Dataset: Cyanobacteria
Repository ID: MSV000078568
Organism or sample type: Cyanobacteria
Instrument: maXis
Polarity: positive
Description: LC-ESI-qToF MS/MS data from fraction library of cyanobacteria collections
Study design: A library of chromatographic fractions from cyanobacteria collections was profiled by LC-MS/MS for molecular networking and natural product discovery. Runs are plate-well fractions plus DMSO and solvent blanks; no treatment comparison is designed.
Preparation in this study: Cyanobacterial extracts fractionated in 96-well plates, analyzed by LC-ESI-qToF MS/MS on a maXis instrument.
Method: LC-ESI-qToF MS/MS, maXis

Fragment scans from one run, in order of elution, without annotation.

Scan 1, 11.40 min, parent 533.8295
123.0776 26
158.9613 30
226.9487 100
245.1980 30
254.2817 57
264.9240 29
282.3310 43
285.3325 30
312.0826 26
351.2089 30
365.8862 30
440.2614 32
469.3539 27
479.3631 26
488.4053 26
498.4001 24
514.4219 26
531.3477 46
531.4176 59
531.5284 90
531.8416 29
532.2867 25

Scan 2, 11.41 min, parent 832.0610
158.9628 80
181.0466 53
226.9488 100
240.0626 58
337.1862 38
365.1937 39
421.2539 58
433.3269 63
461.3588 47
463.3008 49
505.3511 38
545.4496 67
546.4532 46
617.4838 79
629.4738 82
630.4737 52
631.4839 54
660.5237 49
757.5745 50
828.6671 39
829.5464 38
830.5151 59

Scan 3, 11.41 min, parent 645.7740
111.0415 11
122.0928 12
136.1131 11
312.2441 12
313.2733 14
331.1843 20
332.1891 10
333.2015 14
359.1845 11
371.1837 10
379.7346 11
407.2679 21
408.3001 12
475.3331 11
507.1370 10
585.4696 10
625.4518 19
628.4917 11
642.4039 12
643.4504 100
643.6053 11
643.9032 11

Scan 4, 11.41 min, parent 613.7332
120.9523 58
150.1289 59
180.1135 63
219.1508 67
228.1092 71
261.1066 70
314.8230 59
319.2122 99
325.0580 62
344.9170 68
360.1860 100
361.2387 73
394.2947 74
417.1603 68
487.3073 68
527.3449 62
538.2798 74
576.3630 58
576.8743 62
578.3806 62
611.6499 63
611.9116 73

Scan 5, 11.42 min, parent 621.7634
133.1030 28
135.1182 36
211.0559 43
246.8425 68
247.1302 34
253.1024 32
259.2019 51
291.1966 32
313.1750 35
322.3159 31
371.1684 29
553.3073 30
561.2817 44
587.4933 29
589.4830 100
590.4742 36
593.2876 39
604.6208 32
618.4767 42
619.3931 72
619.4395 42
619.4773 72

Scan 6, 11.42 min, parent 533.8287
147.1163 27
209.1500 26
226.9487 100
232.9760 25
250.1766 24
256.2904 27
265.9574 51
281.2701 35
309.3258 36
354.2055 28
363.1623 46
400.0915 25
416.1937 31
453.8065 28
459.1158 26
469.3586 25
483.3964 26
513.3616 26
521.3765 29
530.4591 25
530.5212 61
531.4383 43

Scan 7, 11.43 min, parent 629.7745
226.9514 46
313.2756 45
317.2097 30
318.2076 47
362.9254 23
374.2374 20
430.9126 21
627.3673 28
627.4590 100
627.5715 21

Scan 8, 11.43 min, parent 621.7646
129.9881 34
161.1405 34
163.1089 34
184.8870 44
198.0589 35
211.0563 61
223.1243 57
226.9506 95
333.2422 54
395.2751 34
408.2799 47
459.2095 34
519.3657 34
561.2851 44
562.2922 45
581.4825 41
588.4582 36
589.4756 83
618.4689 41
619.3716 95
619.4062 69
619.4797 100

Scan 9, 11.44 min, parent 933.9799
226.9526 21
460.2241 35
461.2260 23
469.3268 23
492.2519 52
493.2510 20
505.2223 31
519.2393 47
520.2431 100
521.2504 47
537.2217 24
547.2677 24
548.2761 51
592.2796 28
593.2697 25
594.2769 28
606.2812 52
607.2825 51
789.4267 22
829.4822 21
830.4814 33
901.5066 19

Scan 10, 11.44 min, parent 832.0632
158.9642 55
181.0463 36
226.9486 80
235.1250 34
243.9454 28
253.0711 35
321.2487 28
421.2560 57
430.9119 36
433.3249 47
461.3689 36
482.4038 28
533.3756 63
545.4598 28
547.4073 37
548.3947 30
575.4278 40
629.4802 100
660.5236 29
705.5628 32
757.6051 33
828.6037 30

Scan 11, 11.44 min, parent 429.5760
133.1030 13
145.0961 12
158.9667 22
160.0890 12
163.1097 16
163.1445 12
165.0914 56
166.0943 18
175.1126 12
177.1113 16
178.1004 12
189.0905 11
191.1123 12
205.1248 25
226.9502 100
227.9541 15
277.2238 11
309.2663 14
332.2973 13
397.7314 12
427.2521 19
427.2961 12

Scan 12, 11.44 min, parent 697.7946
149.0581 7
158.9639 7
223.1749 7
226.9497 10
237.1459 7
288.1522 7
299.1956 10
312.3003 6
313.2745 7
317.2060 19
319.2290 7
371.1798 7
373.2321 9
430.9110 20
498.9086 16
582.2676 6
629.4744 100
630.4756 59
631.4780 17
676.4933 9
694.2426 6
695.5435 7

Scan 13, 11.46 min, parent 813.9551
533.2618 5
534.2615 27
535.2703 100
536.2713 40
537.2743 7

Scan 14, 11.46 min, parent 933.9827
226.9509 24
460.2236 21
492.2504 47
493.2601 19
505.2197 36
519.2357 19
520.2450 100
521.2487 30
537.2282 19
539.2434 18
546.2575 16
547.2639 22
548.2770 21
549.2812 21
593.2756 30
606.2868 86
607.2866 29
608.2874 17
635.2833 23
659.2902 18
901.5146 39
902.5104 17

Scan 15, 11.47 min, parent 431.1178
87.0210 7
107.0545 9
135.1215 6
149.0218 6
158.9649 20
165.0971 7
177.0956 6
200.9621 6
226.9511 100
262.1495 7
287.1435 7
294.9366 8
331.2759 6
365.1292 6
374.2338 6
374.2759 7
375.2029 6
375.2738 5
415.2557 9
429.2732 9
429.3158 20
429.3732 10

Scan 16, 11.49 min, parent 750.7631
227.0088 5
693.5082 7
694.5162 5
709.5502 100
710.5542 48
711.5507 56
712.5475 23
713.5555 5

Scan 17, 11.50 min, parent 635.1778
109.1324 18
159.0012 56
189.1301 17
211.0922 20
227.0060 100
283.3388 21
303.2977 18
311.3763 18
360.3799 18
363.0130 90
431.0229 50
491.3403 24
499.0221 24
510.6891 19
553.4393 18
561.4192 56
562.4500 20
569.4493 27
606.5377 31
631.6495 31
632.5392 22
633.4087 23

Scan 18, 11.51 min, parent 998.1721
227.0070 27
266.0305 23
273.2088 22
335.2939 40
336.3017 21
347.9319 28
419.2692 23
494.6859 53
544.5236 20
549.3448 20
573.4931 25
579.6089 20
623.4075 43
635.4437 20
685.6241 100
686.6298 55
687.6288 30
700.4605 20
835.6727 33
932.5161 21
993.9597 22
995.7705 33

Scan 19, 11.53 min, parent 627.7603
122.0956 21
158.9649 21
159.9699 24
179.1099 20
215.0951 24
217.0634 20
226.9522 21
268.1513 26
270.9311 24
275.1987 24
314.2725 22
315.1940 27
345.2478 22
374.1932 20
458.1419 22
494.9052 21
538.1340 21
562.1428 21
567.3770 20
572.3309 21
625.3970 44
625.4614 100

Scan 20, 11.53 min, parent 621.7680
171.1065 12
208.0966 15
226.9624 13
263.1301 23
275.2515 14
293.2187 13
352.8980 22
363.2461 34
364.2532 15
395.1702 12
417.2029 14
447.1993 13
449.3435 13
460.3377 13
462.0084 12
519.3676 40
521.3671 12
552.2900 13
561.2902 42
618.4310 24
619.4905 100
619.6277 13

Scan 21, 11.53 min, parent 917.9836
226.9527 100
369.1682 33
492.2487 41
499.2569 34
519.2537 44
531.2435 42
539.2402 60
577.2809 34
591.2585 34
592.2657 36
593.2853 36
594.2753 56
606.2872 46
609.2842 34
610.2520 34
883.5225 46
884.5178 40
885.5231 83
886.5233 66
888.5025 33
914.5591 35
915.6038 73

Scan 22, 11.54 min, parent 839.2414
126.0949 13
158.9634 29
226.9520 100
227.9534 11
277.1892 13
284.2463 11
293.2017 11
319.1928 12
362.9246 25
430.9099 22
445.3122 13
478.3372 12
483.2014 13
563.4408 11
565.2665 13
566.8912 38
605.9099 11
607.3163 12
634.8847 12
835.6376 15
836.5651 12
837.6015 25

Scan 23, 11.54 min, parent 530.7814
111.0388 27
125.1115 38
141.1513 25
147.0383 25
158.9666 26
176.1479 26
210.1111 28
226.9501 100
254.1372 28
281.2920 23
363.1604 40
363.1870 28
392.9427 22
399.1790 23
403.2281 28
455.3065 26
471.3137 24
489.3615 23
527.2936 33
527.3970 25
528.2701 24
528.3023 25

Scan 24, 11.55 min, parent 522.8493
77.9009 59
90.9988 66
184.9346 54
214.1671 53
252.9371 100
269.0179 49
270.3312 58
283.1916 49
315.0417 59
320.9284 99
321.1648 50
325.1486 80
388.9449 58
407.0419 51
453.4001 67
456.9536 54
486.4196 80
500.4757 67
503.5654 51
519.9277 49
520.4633 70
520.5732 76

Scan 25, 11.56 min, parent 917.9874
227.0040 83
461.3303 48
492.3767 47
493.3723 45
519.3561 73
520.3735 100
521.3730 100
539.3732 46
548.4069 61
559.3713 41
575.3975 46
591.4069 72
592.4194 86
593.4147 40
606.4333 61
607.4305 76
645.6241 42
885.7252 41
886.7323 92
899.7538 52
900.7502 69
901.7690 53

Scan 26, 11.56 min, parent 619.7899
207.1474 19
243.9993 18
266.0223 24
314.3463 19
339.2526 16
363.3375 100
364.3421 30
460.3380 29
485.4721 17
487.3694 16
519.4902 28
533.3826 19
535.3954 17
561.4253 30
562.4189 28
568.2055 18
573.5481 17
587.6071 18
616.5345 17
616.6108 26
617.3846 19
617.6105 58

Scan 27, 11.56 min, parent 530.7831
158.1836 46
159.0005 62
185.9357 39
187.1533 40
191.1489 42
207.1492 45
214.0623 49
227.0020 100
227.0340 51
247.1501 44
265.1675 36
271.0453 40
279.2606 47
325.1416 37
363.0148 39
381.4504 37
431.0258 46
461.5206 51
463.3991 49
495.4225 44
513.5186 76
528.6851 45

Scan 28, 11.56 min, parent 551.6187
97.1216 12
142.9736 10
159.0005 11
173.1193 15
177.1318 10
187.1125 10
188.1455 10
207.0576 17
347.4231 10
385.3780 10
413.3652 13
465.3416 9
481.3880 24
482.3840 12
503.3943 11
507.4308 12
508.6669 100
509.6718 27
510.6670 15
536.2475 11
541.0505 15
549.9598 10

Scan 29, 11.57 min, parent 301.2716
110.1488 74
187.1043 91
188.1892 96
190.9536 81
231.1542 78
299.1813 100
299.2624 57

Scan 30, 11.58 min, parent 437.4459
130.0545 7
143.0628 5
147.1887 5
150.0954 5
231.1766 5
255.7691 6
266.0943 6
293.2303 5
321.0194 6
367.2415 5
371.3462 8
434.4923 6
435.4249 4
435.5077 4
437.4466 100

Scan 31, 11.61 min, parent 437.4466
123.0756 56
175.9949 68
184.9333 57
216.9750 44
233.0309 58
240.0482 49
246.7944 43
321.9633 61
341.2055 46
351.2318 54
357.2315 48
371.2572 48
375.3581 49
376.6893 56
383.2640 48
416.2796 63
434.3880 51
434.7747 51
434.8784 52
435.3357 61
435.3973 100
435.4839 70

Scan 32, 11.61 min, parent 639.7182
185.1255 76
186.1313 44
201.2097 46
203.1961 46
227.0012 53
283.3385 100
301.0588 53
316.2722 45
328.2925 65
330.3255 46
354.2815 44
365.0224 56
400.3017 44
405.0254 56
457.8008 48
520.7180 54
569.4481 80
570.4664 75
591.6374 50
636.4894 73
637.4778 75
637.5925 49

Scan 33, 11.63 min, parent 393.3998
90.9770 46
158.9636 51
172.1178 62
195.0981 54
206.8877 62
209.0799 53
226.9455 100
256.2700 68
307.1794 57
325.0742 50
391.1946 53
391.2538 50
391.4178 59

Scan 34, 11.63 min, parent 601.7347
74.9774 66
129.9897 100
161.1296 66
186.0648 87
219.1734 68
226.9545 66
245.1249 75
265.9760 81
286.1783 85
313.2789 79
320.8656 71
346.1985 78
442.3068 76
458.3037 68
479.2339 71
489.7752 68
514.2493 66
558.5538 68
598.4008 71
598.4349 72
599.3995 72
599.5354 75

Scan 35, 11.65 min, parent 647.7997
247.1299 6
303.1564 5
313.2757 4
335.2182 5
335.2566 8
394.2684 8
407.2759 10
463.3348 5
477.3576 5
478.3605 9
507.3673 9
517.3871 7
518.3959 26
519.3958 6
547.3974 5
559.3975 100
560.4006 36
561.4066 8
629.4754 41
630.4821 27
631.4850 8
645.4727 20

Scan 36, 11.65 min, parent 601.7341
158.9647 59
173.0808 44
200.1042 56
226.9533 72
257.2516 56
291.2355 53
333.9475 48
342.9776 46
347.2133 45
362.9315 100
365.2534 44
420.7863 44
480.1617 45
515.5020 45
535.4643 44
545.4088 50
564.4797 49
582.6338 47
583.3881 50
599.3668 45
599.4065 61
599.4951 51

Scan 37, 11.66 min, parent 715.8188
137.0182 14
211.0604 20
226.9474 35
301.2104 21
313.2778 12
375.2397 21
391.2408 17
407.2779 23
430.9248 16
447.8917 17
518.3940 17
559.3966 60
583.8783 14
629.4750 16
647.4841 100
648.4911 49
649.4913 14
669.4699 27
712.4322 21
713.3794 13
713.4387 31
713.5359 19

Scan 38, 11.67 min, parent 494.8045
90.9712 10
131.0123 12
158.9669 30
226.9521 100
242.2774 15
259.2819 10
273.2970 10
290.9672 11
293.9955 10
294.9401 17
316.1531 10
325.2566 10
330.6812 11
362.9267 17
424.2050 12
445.9835 13
455.1236 12
455.3152 14
456.3166 10
463.2758 10
492.2522 13
493.2271 19

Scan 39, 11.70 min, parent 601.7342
94.0674 28
158.9643 32
173.0791 27
226.9549 100
227.1915 32
285.2388 30
291.1960 65
313.2663 31
347.2183 53
362.9230 61
430.9035 28
475.3065 67
476.3076 29
598.4526 36
599.4220 35
599.4623 39

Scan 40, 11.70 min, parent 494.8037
147.1149 36
158.9639 74
177.1045 34
185.0396 34
207.0930 35
209.0676 32
226.9488 85
242.2790 58
294.9358 45
350.2628 40
362.9164 76
375.7251 33
407.3481 35
426.1980 35
429.2553 43
455.3076 100
456.1228 32
465.5243 42
465.7648 32
492.1602 34
492.7942 52
493.2712 44

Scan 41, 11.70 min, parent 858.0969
150.1266 26
207.0971 48
226.9512 100
243.9361 28
287.1474 31
441.2940 70
446.2640 43
461.3589 27
462.3616 27
499.3394 26
500.3714 27
522.8447 31
545.3746 37
601.4417 30
755.5773 88
783.6074 44
784.6089 27
839.6567 29
854.5851 37
854.6400 30
854.7446 39
855.6609 75

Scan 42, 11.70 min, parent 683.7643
183.0987 42
199.9967 39
226.9571 52
243.9488 42
289.2957 41
291.2041 41
315.1096 46
364.2518 39
428.1897 46
430.2576 39
448.3427 39
457.3100 39
613.3397 68
613.4732 44
625.4271 44
629.4690 40
664.4661 47
680.6990 41
680.9638 39
681.3683 46
681.4181 100
681.4981 57

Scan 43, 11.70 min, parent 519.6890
122.0961 44
123.1161 47
191.1380 37
226.0474 36
226.9508 50
268.3040 43
270.2787 42
270.3121 59
284.2921 36
294.9269 39
299.9712 37
323.2495 37
453.2218 38
463.2947 51
471.2773 40
475.3678 39
485.2857 75
516.3205 42
516.3972 42
517.2164 82
517.3735 100
517.5323 43

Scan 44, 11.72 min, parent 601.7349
158.9620 57
226.9490 82
319.2198 51
320.2234 60
475.2998 100
599.3350 47
599.4623 46

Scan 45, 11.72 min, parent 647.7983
207.0968 16
226.9453 8
227.2051 7
263.1590 6
275.2618 6
313.2719 18
315.1836 8
333.2055 12
334.2050 6
350.2101 8
373.2332 7
447.8920 6
507.3681 9
519.3623 100
520.3675 37
521.3654 19
522.3657 8
559.3860 15
606.4948 6
628.4626 6
645.3852 8
645.4685 93

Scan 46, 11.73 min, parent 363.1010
149.0201 9
158.8511 9
158.9622 59
159.9718 8
160.9721 7
226.9490 100
228.0917 10
294.9333 10
295.1486 8
305.1619 10
317.1716 7
332.3300 8
360.1315 8
360.2636 7
361.1096 7
361.1463 22
361.1857 8
361.2285 9
361.2755 8
361.3065 7

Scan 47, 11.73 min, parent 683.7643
108.0768 42
133.1016 38
193.1980 49
199.0942 40
207.0669 43
215.0647 50
243.1247 41
265.0635 40
268.1661 44
277.1512 44
281.0502 74
283.2660 40
331.1776 44
427.3523 40
428.1948 54
441.4219 38
484.3059 41
613.3407 89
619.4892 38
665.4449 46
681.4854 100
681.5374 43

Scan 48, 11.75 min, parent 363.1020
90.9746 5
129.9868 6
158.9631 42
162.1152 9
163.0717 7
177.1175 6
226.9503 100
227.9596 11
232.0300 6
293.2444 6
294.9350 5
305.2176 6
315.1021 6
319.1768 5
320.8640 5
360.1768 5
360.3662 5
361.1430 18
361.2315 10
361.3590 6

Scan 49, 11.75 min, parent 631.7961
122.0937 17
133.1016 15
158.9653 64
184.8905 15
211.0956 16
226.9512 73
244.9492 15
265.1673 19
269.1249 15
281.1404 16
314.2798 23
315.2717 15
362.9253 61
430.9084 100
561.2786 27
563.3717 18
598.9039 16
628.3953 15
629.3731 25
629.4124 24
629.4698 37
629.7227 16

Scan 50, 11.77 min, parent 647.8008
158.9637 5
207.0979 11
226.9500 9
243.9389 7
263.1244 10
313.2721 5
333.2012 6
371.2211 7
430.9160 7
447.9086 7
519.3624 100
520.3693 25
521.3698 6
609.5153 5
611.4324 4
626.4816 7
629.4719 5
644.4879 6
645.3950 5
645.4687 81

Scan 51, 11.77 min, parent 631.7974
122.0934 14
158.9635 26
171.1182 9
187.0525 9
226.9513 50
234.1650 9
294.9369 18
307.2433 9
362.9262 100
363.9253 9
430.9147 55
498.8963 19
501.2734 10
556.8487 9
561.0304 9
561.2870 19
568.4490 9
590.4940 9
628.4594 11
628.5398 9
628.7480 10
629.4759 52

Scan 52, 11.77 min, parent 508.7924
201.0779 56
239.0894 50
254.2875 50
256.2686 100
265.9740 58
284.2933 82
289.6941 56
304.9771 49
305.1856 66
348.8107 51
371.1616 49
381.1921 67
438.2353 50
441.2579 48
441.2932 75
451.8572 53
466.5003 56
469.3400 59
505.4168 89
505.5187 100
506.3422 52
507.1996 50

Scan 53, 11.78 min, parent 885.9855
226.9518 99
268.2307 37
531.2380 43
533.2589 63
547.2707 38
550.2530 55
561.5065 37
575.2664 41
607.2935 47
608.2603 72
609.2730 100
754.5692 45
810.6282 43
815.5019 38
825.5424 89
826.5360 83
881.6674 44
882.6939 39
882.8057 39
883.5289 58
883.5953 36
883.7001 49

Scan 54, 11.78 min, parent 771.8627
158.9638 35
168.1072 16
226.9512 100
256.9118 11
275.1701 14
320.2330 13
362.9284 23
367.2374 12
430.9138 25
494.3660 11
498.9119 43
566.8882 33
581.5163 11
632.4974 24
633.4863 12
634.8855 15
690.9611 11
702.6409 16
703.6431 11
745.4779 12
769.4782 17
769.5448 15

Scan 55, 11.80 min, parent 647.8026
136.1106 8
158.9632 6
226.9559 12
263.1251 15
313.2718 7
335.1889 6
335.2982 7
362.9297 12
378.8954 10
399.2900 6
447.9012 16
518.3590 9
519.3639 75
520.3723 17
609.5152 8
626.4813 8
627.4819 6
628.4951 8
644.5154 7
644.5596 8
645.3711 15
645.4724 100

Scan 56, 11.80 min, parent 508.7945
238.2556 59
248.2127 51
256.2616 100
270.3259 49
273.8079 48
284.2890 54
285.2907 55
343.1585 48
364.6519 55
371.1586 52
372.1674 51
421.2248 50
425.1934 48
435.2153 52
441.2947 94
442.2978 62
469.3238 62
469.3970 57
485.7975 54
493.4138 51
500.3813 52
508.7991 62

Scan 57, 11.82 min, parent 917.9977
158.9648 24
226.9518 54
430.9164 32
459.2132 25
460.2349 27
519.2418 42
520.2427 68
521.2432 38
531.2350 29
533.2563 34
576.2752 28
577.2834 23
591.2596 43
592.2656 39
593.2731 46
606.2831 77
607.2837 33
883.4982 24
899.5360 69
900.5345 63
915.5359 100
915.6021 91

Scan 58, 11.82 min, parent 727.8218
154.0965 21
179.0678 21
219.1051 22
251.1172 23
295.9402 26
297.1633 21
309.3099 29
352.8974 21
358.3189 23
505.1809 25
510.8223 21
588.5541 23
639.4618 33
657.3759 22
662.0880 26
685.4348 100
686.4357 67
724.4798 23
725.3248 26
725.3882 22
725.4802 50
726.0194 22

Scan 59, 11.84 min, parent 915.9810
226.9494 22
460.2222 30
492.2433 52
494.5637 16
519.2370 44
520.2480 100
539.2466 23
547.2698 17
548.2700 17
559.2270 17
591.2610 40
593.2745 27
594.2805 26
606.2812 36
607.2847 16
661.3030 22
829.4836 15
883.5042 69
884.5068 33
885.5098 25
898.5200 20
899.5271 24

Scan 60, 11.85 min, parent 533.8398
153.1272 29
158.9669 54
226.9530 67
254.2844 47
271.1272 29
282.3096 70
283.3274 30
294.9685 29
369.2397 31
417.3759 32
430.9087 49
463.1403 34
491.3085 46
491.8138 34
497.2915 29
530.5279 100
531.3550 30
531.3875 59
531.4340 42
531.4700 37
531.5312 83
532.3011 41

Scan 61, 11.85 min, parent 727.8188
149.0456 41
155.0685 38
182.0834 40
198.1476 36
226.9521 100
311.2195 45
316.1706 35
317.1548 37
440.2778 42
451.2542 40
457.9994 36
524.8106 39
592.7963 53
641.3591 65
661.6060 43
662.4506 36
669.3716 38
680.8066 37
685.4371 80
686.4308 36
724.4513 44
725.4077 76

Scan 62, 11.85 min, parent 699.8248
158.9632 44
204.0870 10
226.9502 67
301.2092 10
362.9285 20
402.2283 10
424.2614 19
427.9742 11
430.9156 37
498.9039 24
566.8884 21
574.4097 11
629.4676 16
631.4907 100
632.4901 50
633.4960 17
634.0587 12
634.8730 11
696.5266 11
697.4448 13
697.5019 18
697.6384 10

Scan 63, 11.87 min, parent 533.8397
122.0924 26
134.9984 26
146.0725 27
158.9623 26
191.1302 30
209.1283 30
226.9502 100
255.2977 29
282.3129 44
283.3214 29
312.0969 30
333.0161 24
333.1541 30
357.1436 26
363.9171 26
413.7086 24
425.4046 24
530.5174 42
531.2964 30
531.3513 36
531.3854 45
531.5463 33
